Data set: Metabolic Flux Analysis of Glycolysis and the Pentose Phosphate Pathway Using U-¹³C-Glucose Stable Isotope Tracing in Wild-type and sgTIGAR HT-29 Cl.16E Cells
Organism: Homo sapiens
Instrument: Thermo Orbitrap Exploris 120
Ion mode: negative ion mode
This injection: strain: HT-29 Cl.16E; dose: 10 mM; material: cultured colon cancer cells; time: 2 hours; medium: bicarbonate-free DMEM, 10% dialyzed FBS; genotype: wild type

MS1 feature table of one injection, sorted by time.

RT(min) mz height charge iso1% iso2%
3.61 166.984 2.2e5 - - -
3.61 208.935 2.1e5 - - -
3.61 244.787 2.0e5 - - -
3.62 92.034 1.7e6 - - -
3.62 166.835 1.5e6 - - -
3.62 197.808 1.3e6 1 17 52
3.62 132.900 6.3e5 - - -
3.62 177.860 5.7e5 - - -
3.62 178.859 5.4e5 - - -
3.62 367.027 3.9e5 - - -
3.62 275.054 2.9e5 - - -
3.62 674.406 2.4e5 - - -
3.62 526.541 1.8e5 - - -
3.62 180.860 7.3e5 - - -
3.62 332.697 7.1e5 - - -
3.62 114.921 5.1e5 - - -
3.62 174.861 4.6e5 - - -
3.62 316.723 4.5e5 - - -
3.62 318.720 4.2e5 - - -
3.62 540.518 3.4e5 - - -
3.62 179.860 3.3e5 - - -
3.62 314.726 3.2e5 - - -
3.62 200.806 2.9e5 - - -
3.62 616.448 2.9e5 - - -
3.62 614.450 2.9e5 - - -
3.62 222.047 2.9e5 - - -
3.62 195.906 2.7e5 - - -
3.62 240.793 2.7e5 - - -
3.62 558.489 2.7e5 - - -
3.62 538.520 2.5e5 - - -
3.62 686.386 2.4e5 - - -
3.62 300.749 2.3e5 - - -
3.62 542.515 2.3e5 - - -
3.62 544.513 2.1e5 - - -
3.62 201.802 2.0e5 - - -
3.62 180.856 1.9e5 - - -
3.62 408.627 1.8e5 - - -
3.63 194.906 1.5e6 - - -
3.63 112.923 1.3e6 - - -
3.63 156.912 9.7e5 - - -
